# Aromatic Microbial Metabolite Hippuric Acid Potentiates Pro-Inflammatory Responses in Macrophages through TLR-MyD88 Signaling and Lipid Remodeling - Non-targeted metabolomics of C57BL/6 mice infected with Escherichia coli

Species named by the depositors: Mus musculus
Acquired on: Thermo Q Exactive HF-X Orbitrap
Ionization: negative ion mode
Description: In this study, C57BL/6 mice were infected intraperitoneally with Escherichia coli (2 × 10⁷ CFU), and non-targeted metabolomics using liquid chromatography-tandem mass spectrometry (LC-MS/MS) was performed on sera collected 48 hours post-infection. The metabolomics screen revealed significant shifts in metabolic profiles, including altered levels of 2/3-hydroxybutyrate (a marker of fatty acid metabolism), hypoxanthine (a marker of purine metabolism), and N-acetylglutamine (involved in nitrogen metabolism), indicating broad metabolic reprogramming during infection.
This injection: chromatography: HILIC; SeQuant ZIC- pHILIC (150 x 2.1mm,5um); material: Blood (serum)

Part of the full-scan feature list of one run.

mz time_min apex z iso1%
418.840 16.24 1.4e5 - -
408.855 16.25 1.3e6 - -
461.838 16.25 3.6e5 - -
167.991 16.25 2.1e5 - -
87.045 16.27 3.5e6 - -
350.870 16.27 2.6e6 1 6
456.835 16.27 9.1e5 - -
673.767 16.27 6.1e5 - -
587.798 16.27 4.8e5 - -
567.802 16.27 4.2e5 - -
640.781 16.27 3.9e5 - -
284.898 16.27 3.8e5 - -
122.965 16.27 2.4e5 - -
799.728 16.27 1.9e5 - -
409.357 16.27 1.7e5 - -
372.878 16.27 1.5e5 - -
236.919 16.27 1.3e5 - -
328.888 16.27 1.1e5 - -
244.906 16.29 5.1e6 - -
143.108 16.29 5.1e6 - -
121.029 16.29 4.2e6 - -
310.878 16.29 3.7e6 - -
416.842 16.29 2.6e6 - -
355.873 16.29 1.2e6 - -
375.869 16.29 8.7e5 - -
522.807 16.29 6.9e5 - -
620.784 16.29 6.1e5 - -
693.764 16.29 4.6e5 - -
288.896 16.29 3.9e5 - -
246.904 16.29 3.8e5 - -
840.701 16.29 3.4e5 - -
562.799 16.29 3.1e5 - -
595.785 16.29 2.9e5 - -
734.736 16.29 2.9e5 - -
312.876 16.29 2.7e5 - -
256.918 16.29 2.4e5 - -
746.746 16.29 2.4e5 - -
222.924 16.29 2.0e5 - -
613.780 16.29 1.9e5 - -
180.932 16.29 1.9e5 - -
560.798 16.29 1.7e5 - -
122.971 16.29 1.6e5 - -
419.846 16.29 1.5e5 - -
399.849 16.29 1.5e5 - -
505.814 16.29 1.4e5 - -
99.045 16.29 1.2e5 - -
805.713 16.29 1.1e5 - -
156.946 16.31 5.4e6 - -
157.123 16.31 5.2e6 - -
116.960 16.31 5.2e6 - -
160.949 16.31 4.9e6 - -
182.931 16.31 2.7e6 - -
178.934 16.31 2.4e6 - -
628.771 16.31 6.1e5 - -
454.833 16.31 3.8e5 - -
593.784 16.31 2.9e5 - -
140.940 16.31 2.3e5 - -
681.754 16.31 2.1e5 - -
575.789 16.31 2.1e5 - -
529.810 16.31 2.1e5 - -
184.929 16.31 1.8e5 - -
699.749 16.31 1.7e5 - -
266.914 16.31 1.5e5 - -
507.815 16.31 1.3e5 - -
540.801 16.31 1.2e5 - -
760.718 16.31 9.9e4 - -
115.076 16.33 4.4e6 - -
138.941 16.33 3.5e6 - -
93.001 16.33 1.1e6 - -
401.851 16.33 5.9e5 - -
363.860 16.33 4.5e5 - -
487.819 16.33 4.2e5 - -
434.837 16.33 4.2e5 - -
381.855 16.33 3.5e5 - -
174.952 16.33 2.5e5 - -
701.750 16.33 2.1e5 - -
460.818 16.33 1.8e5 - -
621.767 16.33 1.7e5 - -
648.768 16.33 1.7e5 - -
574.770 16.33 1.6e5 - -
568.785 16.33 1.3e5 - -
680.735 16.33 1.2e5 - -
105.936 16.33 1.1e5 - -
196.933 16.33 9.9e4 - -
178.934 16.35 2.3e6 - -
200.942 16.35 5.6e5 - -
495.806 16.35 3.1e5 - -
383.856 16.35 3.1e5 - -
389.842 16.35 2.3e5 - -
609.758 16.35 1.7e5 - -
161.958 16.35 1.6e5 - -
469.824 16.35 1.5e5 - -
548.789 16.35 1.2e5 - -
750.710 16.35 1.1e5 - -
72.970 16.37 1.3e6 - -
442.824 16.37 4.4e5 - -
409.838 16.37 3.6e5 - -
424.829 16.37 3.5e5 - -
380.852 16.37 3.4e5 - -
462.820 16.37 3.2e5 - -
503.793 16.37 2.6e5 - -
156.952 16.37 2.6e5 - -
644.746 16.37 2.5e5 - -
486.816 16.37 2.3e5 - -
552.788 16.37 2.0e5 - -
468.805 16.37 2.0e5 - -
470.807 16.37 1.8e5 - -
407.836 16.37 1.7e5 - -
488.801 16.37 1.2e5 - -
435.819 16.37 1.1e5 - -
617.744 16.37 1.1e5 - -
318.877 16.37 1.0e5 - -
715.723 16.37 1.0e5 - -
611.760 16.37 1.0e5 - -
121.029 16.39 3.9e6 - -
432.816 16.39 9.4e5 - -
78.959 16.39 9.1e5 - -
326.852 16.39 9.1e5 - -
366.844 16.39 7.2e5 - -
472.809 16.39 4.0e5 - -
340.859 16.39 4.0e5 - -
446.823 16.39 4.0e5 - -
538.781 16.39 3.2e5 - -
450.811 16.39 2.5e5 - -
371.847 16.39 2.3e5 - -
172.958 16.39 1.9e5 - -
415.823 16.39 1.9e5 - -
417.825 16.39 1.9e5 - -
511.780 16.39 1.9e5 - -
578.773 16.39 1.7e5 - -
590.744 16.39 1.6e5 - -
425.812 16.39 1.5e5 - -
674.727 16.39 1.4e5 - -
658.753 16.39 1.4e5 - -
516.799 16.39 1.3e5 - -
328.850 16.39 1.2e5 - -
486.781 16.39 1.1e5 - -
476.792 16.39 1.1e5 - -
391.843 16.39 1.1e5 - -
404.832 16.39 1.1e5 - -
434.814 16.39 1.0e5 - -
423.810 16.39 9.5e4 - -
73.029 16.41 2.4e6 - -
274.887 16.41 6.2e5 - -
448.790 16.41 4.6e5 - -
296.895 16.41 2.2e5 - -
484.779 16.41 2.1e5 - -
458.798 16.41 2.1e5 - -
568.762 16.41 2.0e5 - -
488.783 16.41 2.0e5 - -
554.755 16.41 1.8e5 - -
368.843 16.41 1.3e5 - -
443.806 16.41 1.2e5 - -
606.719 16.41 1.1e5 - -
660.719 16.41 1.1e5 - -
174.975 16.41 1.1e5 - -
532.772 16.41 1.0e5 - -
519.767 16.41 1.0e5 - -
119.002 16.41 1.0e5 - -
527.754 16.41 9.7e4 - -
93.035 16.42 5.3e6 - -
95.986 16.42 1.1e6 - -
260.880 16.42 1.0e6 - -
382.818 16.42 4.0e5 - -
304.870 16.42 1.7e5 - -
584.736 16.42 1.6e5 - -
314.880 16.42 1.5e5 - -
466.785 16.42 1.4e5 - -
502.790 16.42 1.3e5 - -
570.729 16.42 1.3e5 - -
141.974 16.42 1.2e5 - -
518.764 16.42 1.2e5 - -
504.757 16.42 1.0e5 - -
450.788 16.42 9.9e4 - -
212.913 16.44 3.2e6 - -
93.001 16.44 1.0e6 - -
234.895 16.44 7.3e5 - -
342.826 16.44 4.9e5 - -
396.825 16.44 3.1e5 1 39
462.798 16.44 2.9e5 - -
222.885 16.44 2.5e5 - -
260.906 16.44 1.4e5 - -
474.772 16.44 1.2e5 - -
72.970 16.46 1.7e6 - -
139.976 16.46 1.7e6 - -
198.905 16.46 4.9e5 - -
464.764 16.46 2.7e5 - -
320.844 16.46 1.6e5 - -
516.727 16.46 1.4e5 - -
74.968 16.46 9.9e4 - -
220.887 16.48 1.8e6 - -
154.915 16.48 3.6e5 - -
356.833 16.48 3.3e5 - -
358.800 16.48 2.2e5 - -
478.771 16.48 2.2e5 - -
500.753 16.48 2.0e5 - -
600.710 16.48 1.7e5 - -
480.738 16.48 1.5e5 - -
262.878 16.48 1.2e5 - -
344.824 16.48 1.1e5 - -
